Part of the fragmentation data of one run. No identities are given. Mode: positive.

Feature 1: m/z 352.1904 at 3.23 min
mz I
86.0986 37
96.0793 46
116.0710 90
123.0566 141
137.1109 63
150.0871 40
179.0875 31
179.1189 586
180.1222 82
183.1208 35
207.1162 45
235.1096 999
235.1881 30
236.1165 72
339.1292 35
352.1893 471

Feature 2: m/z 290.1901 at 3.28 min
mz I
81.0427 43
86.0994 64
87.0876 39
110.0720 262
116.0721 285
142.0510 39
148.0889 156
155.0956 39
164.0818 70
168.0607 42
174.0936 42
180.0933 43
204.0732 137
205.0836 84
218.1551 59
223.1625 68
224.1599 39
247.1339 126
248.1414 640
251.1548 114
288.1714 70
290.1907 999

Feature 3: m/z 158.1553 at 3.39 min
mz I
102.0927 137
131.0712 82
133.9735 213
136.1123 151
140.0620 96
158.1578 999

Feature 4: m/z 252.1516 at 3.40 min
mz I
86.0966 47
98.0614 43
112.0993 34
122.0731 43
123.0924 518
124.0968 37
129.0453 41
130.0662 999
131.0585 45
131.0817 41
135.0871 37
156.0659 34
170.0969 37
170.1254 41
175.0728 48
181.0731 35
192.0965 80
196.9293 39
197.1649 47
211.1487 73
212.1425 48
252.1531 535

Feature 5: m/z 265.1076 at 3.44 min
mz I
86.0997 64
108.0776 36
110.0609 38
121.0879 51
129.0081 62
133.0871 29
134.0748 42
135.0980 53
154.0501 35
166.0906 31
182.9760 47
186.0366 31
186.0887 67
210.1096 62
220.0278 46
237.1055 42
247.2095 47
261.1160 44
265.1092 999

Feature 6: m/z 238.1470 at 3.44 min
mz I
98.0629 41
108.0800 29
109.0637 67
109.1047 48
110.0707 43
136.1115 86
148.0770 112
154.9807 28
155.0841 55
156.0780 43
162.0919 109
178.1249 851
179.1227 45
197.1248 33
212.1503 50
223.1348 34
238.1458 999

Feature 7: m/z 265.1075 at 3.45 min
mz I
86.0970 73
115.1026 73
136.0789 70
147.0021 92
147.0625 47
151.0818 78
153.0570 56
154.0609 84
155.0887 56
171.1182 70
180.0830 61
191.1660 64
193.0811 50
200.0505 89
210.1173 75
211.1147 47
216.9614 75
224.0770 64
232.0727 67
243.0285 42
248.1359 39
265.1077 999

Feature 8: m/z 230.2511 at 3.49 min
mz I
85.1038 62
98.0637 65
125.0766 134
167.0000 54
170.0970 71
181.0958 205
186.0995 92
206.0485 86
206.8880 74
230.2491 999

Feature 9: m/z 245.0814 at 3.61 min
mz I
98.0611 17
99.9482 9
120.0799 30
132.0829 7
139.0190 8
146.0573 10
149.0245 24
154.0771 13
155.0752 14
158.0546 7
175.0400 8
177.0495 12
180.0137 10
186.9907 9
197.1307 17
206.0197 7
214.2419 7
222.1127 10
225.0480 8
243.0597 9
243.1601 9
245.0815 999

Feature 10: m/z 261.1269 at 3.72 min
mz I
96.0392 83
107.0504 87
128.9828 69
133.0700 55
136.0743 272
137.0539 129
137.0785 97
138.9136 78
144.0221 129
147.0441 157
148.1223 74
154.0776 212
164.0567 92
170.1068 69
184.0637 83
189.0742 92
218.0672 64
259.2865 97
261.1230 999

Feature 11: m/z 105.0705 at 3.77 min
mz I
79.0539 117
103.0590 99
105.0719 999

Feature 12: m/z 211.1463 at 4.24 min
mz I
86.0954 234
98.0607 145
114.0910 78
125.0680 41
127.0534 30
138.1267 58
141.0719 41
143.0763 47
154.0763 149
154.1226 36
167.1588 30
170.0609 37
171.1121 27
172.0628 28
179.0426 41
183.1538 59
184.1523 53
187.0781 41
189.0822 40
193.1621 31
205.9310 27
211.1471 999

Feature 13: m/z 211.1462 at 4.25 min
mz I
84.9576 34
86.0974 165
98.0591 123
112.0709 29
123.0881 25
137.0745 19
138.1262 82
139.8382 28
143.9979 22
146.0837 20
154.1674 28
165.0084 29
166.0570 26
167.0629 32
183.0350 22
183.1524 140
184.0738 24
187.0782 50
193.0875 35
194.1169 24
196.0858 62
211.1465 999

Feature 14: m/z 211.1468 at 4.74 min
mz I
84.0864 24
86.0963 190
89.9076 19
98.0589 35
98.9644 21
114.0940 16
127.0852 16
138.1306 20
147.9935 18
151.0632 14
152.0386 26
154.0736 64
155.1509 53
171.1190 18
183.1103 13
183.1553 137
185.1565 14
195.1316 22
198.2174 28
204.9400 20
207.0256 20
211.1465 999

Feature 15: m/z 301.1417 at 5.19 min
mz I
84.0810 89
131.0689 76
146.0583 84
149.0064 72
151.9803 84
158.0645 97
158.9922 126
166.9501 131
192.0100 89
230.8715 76
237.0942 89
252.1179 114
253.0444 118
257.1109 118
264.0872 72
273.8525 46
277.0155 97
293.0579 67
293.1708 46
295.0132 67
301.1450 999

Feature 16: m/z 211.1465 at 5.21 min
mz I
86.0983 265
98.0560 41
99.0765 32
114.0739 27
114.0962 32
115.9640 25
135.0936 25
138.1113 15
138.1292 31
143.9988 29
147.9460 21
151.8283 22
154.0823 82
155.0761 26
155.1599 31
161.0137 27
167.1169 39
171.9627 20
183.1121 20
183.1524 82
194.1210 54
211.1464 999

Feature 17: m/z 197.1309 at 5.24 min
mz I
74.9303 25
99.0664 40
124.1063 22
131.9545 36
133.9703 30
137.1056 26
139.9818 35
151.9739 27
154.0721 112
154.9464 28
169.1360 197
170.0878 26
170.1362 20
171.1028 35
172.9721 23
174.9696 41
183.0522 31
190.9461 17
190.9959 30
197.1304 999

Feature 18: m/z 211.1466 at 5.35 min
mz I
86.0970 216
98.0623 98
127.0780 27
154.0770 72
155.0815 21
166.1320 22
168.0688 32
183.1571 56
184.1559 21
185.0547 23
211.1469 999

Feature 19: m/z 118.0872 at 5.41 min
mz I
76.9345 57
94.9452 104
112.9565 41
118.0882 999

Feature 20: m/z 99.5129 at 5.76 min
mz I
88.0059 645
97.0099 999
99.5108 545

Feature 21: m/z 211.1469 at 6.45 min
mz I
86.0963 156
87.1039 30
98.0608 154
112.0290 23
114.0920 64
116.0008 20
136.0720 21
137.1065 29
142.9686 30
150.1050 31
154.0756 92
155.0757 25
170.9482 20
183.1484 59
189.0943 29
211.1483 999

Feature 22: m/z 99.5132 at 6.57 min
mz I
88.0016 82
97.0101 999
98.0021 62

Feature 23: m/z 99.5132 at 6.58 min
mz I
88.0058 197
97.0096 999
98.0074 151

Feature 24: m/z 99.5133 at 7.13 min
mz I
78.9987 146
83.9942 80
88.0044 400
97.0112 999

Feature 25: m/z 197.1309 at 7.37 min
mz I
98.0595 51
118.9442 47
118.9671 61
124.1129 152
137.1156 49
140.9964 56
141.1420 51
152.1263 56
153.0655 47
154.0619 112
167.9651 42
169.1138 58
169.1400 110
180.0628 51
197.1309 999

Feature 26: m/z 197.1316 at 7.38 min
mz I
98.0632 55
119.9485 55
125.0696 73
126.0589 60
133.0548 58
136.0485 63
141.1428 138
152.0975 28
154.0742 170
157.0807 55
169.1397 118
172.9469 43
176.9938 50
197.1292 999

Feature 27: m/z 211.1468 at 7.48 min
mz I
86.0956 124
98.0618 75
114.0933 40
127.0892 35
151.9437 28
154.0759 66
211.1463 999

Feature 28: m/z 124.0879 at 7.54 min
mz I
82.0625 32
83.0649 35
104.0567 35
106.0732 32
124.0882 999

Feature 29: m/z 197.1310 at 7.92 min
mz I
98.0550 120
100.0740 50
117.9690 56
124.0979 56
137.0980 70
141.1447 79
152.1081 59
167.9583 70
169.1378 161
197.1285 999

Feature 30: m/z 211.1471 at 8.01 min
mz I
86.0964 193
98.0631 26
138.1321 87
166.1210 35
167.1512 15
168.0804 49
168.1327 31
183.1398 31
183.1545 49
211.1458 999

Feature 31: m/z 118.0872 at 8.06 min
mz I
76.9327 118
94.9424 142
118.0877 999

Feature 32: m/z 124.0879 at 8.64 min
mz I
83.0604 107
106.0749 14
116.9765 19
124.0885 999

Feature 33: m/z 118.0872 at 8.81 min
mz I
92.0471 132
94.9456 66
100.1109 93
112.9558 76
118.0875 999

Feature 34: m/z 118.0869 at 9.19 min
mz I
75.9263 72
118.0881 999

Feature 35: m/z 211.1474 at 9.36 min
mz I
86.0923 132
98.0553 117
114.0863 121
135.1177 60
154.0803 92
171.0700 78
182.0846 128
195.0905 75
195.1156 78
208.1140 71
211.1476 999

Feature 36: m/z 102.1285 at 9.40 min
mz I
101.0748 112
102.1271 999

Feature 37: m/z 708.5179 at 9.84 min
mz I
251.0496 72
327.0832 150
383.1430 73
439.2070 195
440.2094 58
495.2697 382
496.2729 139
551.3328 103
552.3356 36
607.3961 260
608.4012 101
663.4606 999
664.4628 427
665.4698 110
708.5162 85

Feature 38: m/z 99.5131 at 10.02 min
mz I
79.0010 44
88.0049 316
89.0031 38
92.9455 31
96.0117 87
97.0102 999
98.0096 159

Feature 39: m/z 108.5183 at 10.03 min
mz I
77.9984 56
86.0065 113
86.0750 41
87.0048 818
88.0039 183
88.0228 47
92.0308 34
95.0125 110
95.9729 34
96.0094 999
97.0081 134
99.0153 36
99.9528 33
105.0152 114
106.0160 162
107.0150 30

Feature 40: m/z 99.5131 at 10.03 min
mz I
78.9965 82
84.9512 31
87.0074 169
88.0030 171
96.0109 143
97.0101 999
98.0079 105

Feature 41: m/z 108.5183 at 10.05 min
mz I
86.0073 117
87.0048 999
88.0075 47
89.9367 31
95.0110 141
96.0100 935
97.0105 134
97.9520 35
98.0112 50
105.0159 107
106.0153 73
106.9750 37

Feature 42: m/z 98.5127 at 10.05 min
mz I
74.9408 66
78.9995 58
86.0064 158
87.0055 941
88.0073 77
90.9486 122
95.0110 73
96.0107 999
97.0116 667

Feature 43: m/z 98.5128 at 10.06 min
mz I
78.0027 31
86.0064 81
87.0045 999
88.0043 49
96.0098 649
97.0088 189

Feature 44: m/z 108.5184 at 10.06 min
mz I
77.9980 67
86.0062 159
87.0047 999
95.0140 54
96.0097 624
97.0106 63
105.0136 103

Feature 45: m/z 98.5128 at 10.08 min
mz I
78.0014 34
86.0067 48
87.0041 715
88.0055 96
95.0134 61
96.0103 999
97.0096 57

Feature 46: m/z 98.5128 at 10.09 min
mz I
86.0058 54
87.0048 999
90.9471 46
95.0136 86
96.0105 919
97.0086 64

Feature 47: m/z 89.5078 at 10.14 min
mz I
77.9990 45
86.0080 55
87.0046 999

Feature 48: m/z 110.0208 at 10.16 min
mz I
77.9992 61
86.0072 45
87.0047 999
96.0098 670
99.9485 32
105.0147 88

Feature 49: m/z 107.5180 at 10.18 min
mz I
85.0072 154
86.0069 550
87.0051 999
95.0096 212
96.0106 690
96.1302 145
97.9458 92
105.0140 309

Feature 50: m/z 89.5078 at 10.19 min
mz I
77.9980 73
86.0081 83
87.0048 999

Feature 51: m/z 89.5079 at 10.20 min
mz I
78.0004 50
86.0067 68
87.0048 999

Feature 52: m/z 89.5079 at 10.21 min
mz I
78.0002 94
86.0067 81
87.0047 999
88.0069 33

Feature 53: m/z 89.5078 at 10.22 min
mz I
77.9997 62
86.0073 84
87.0048 999

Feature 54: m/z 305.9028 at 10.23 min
mz I
90.9497 147
159.9715 135
161.8668 163
179.8813 482
180.8915 490
187.8687 195
195.8795 159
197.8916 314
198.9018 227
203.8566 263
208.8895 338
213.8905 239
215.9069 271
216.9076 195
226.8975 478
238.8977 203
253.8854 999
264.8781 175
276.9031 354
281.8875 223
282.8877 633
283.8789 199

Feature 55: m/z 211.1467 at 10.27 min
mz I
84.9646 18
86.0973 107
87.0978 27
90.9013 19
98.0615 91
110.0480 18
125.9607 19
125.9921 19
131.9748 19
137.9698 29
138.1265 23
149.9418 26
154.0731 64
157.0823 19
158.9384 25
159.9677 19
168.9262 20
183.1454 31
190.0018 19
197.9526 24
201.0133 31
211.1456 999

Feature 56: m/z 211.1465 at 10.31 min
mz I
84.9521 13
86.0985 129
86.9533 13
87.1003 17
97.0650 16
98.0601 102
114.0872 19
118.9396 17
122.0841 13
125.0702 20
125.9817 17
138.1105 16
139.9647 19
143.9871 24
155.1569 18
159.0379 18
164.9532 15
165.9864 21
183.1519 58
186.9744 16
188.9292 21
211.1462 999

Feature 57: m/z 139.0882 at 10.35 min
mz I
83.0474 71
84.9382 162
88.9555 68
89.9373 101
90.9485 279
96.0777 81
96.9716 240
99.9487 195
109.0790 94
111.9695 120
112.9473 84
116.9691 114
117.9385 68
117.9581 65
121.0786 253
122.9529 120
125.9639 81
126.9715 88
128.9513 65
130.9640 94
131.9544 97
139.0886 999

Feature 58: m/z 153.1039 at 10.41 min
mz I
85.9397 85
90.9481 108
97.9591 61
100.9415 58
102.9496 204
112.9882 81
113.9681 192
121.0622 100
123.0948 254
130.0212 119
130.9676 54
135.0879 200
142.9692 111
143.9800 61
149.9631 81
151.1206 142
153.1037 999

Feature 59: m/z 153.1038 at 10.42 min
mz I
90.9458 78
102.9501 78
106.0655 67
108.0849 71
109.0780 71
116.0360 124
118.9446 92
122.0833 117
123.0894 298
129.9734 74
131.9760 131
133.9517 46
135.0945 482
142.9733 103
153.1053 999

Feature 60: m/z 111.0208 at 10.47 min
mz I
77.9989 66
87.0049 999
88.0049 70
96.0099 665
97.0087 109
99.0136 89
99.9489 54
105.0155 114
106.0150 90

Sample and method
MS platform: maXis 4G
Sample: run type: blank
Study: AMG Bloom Attack
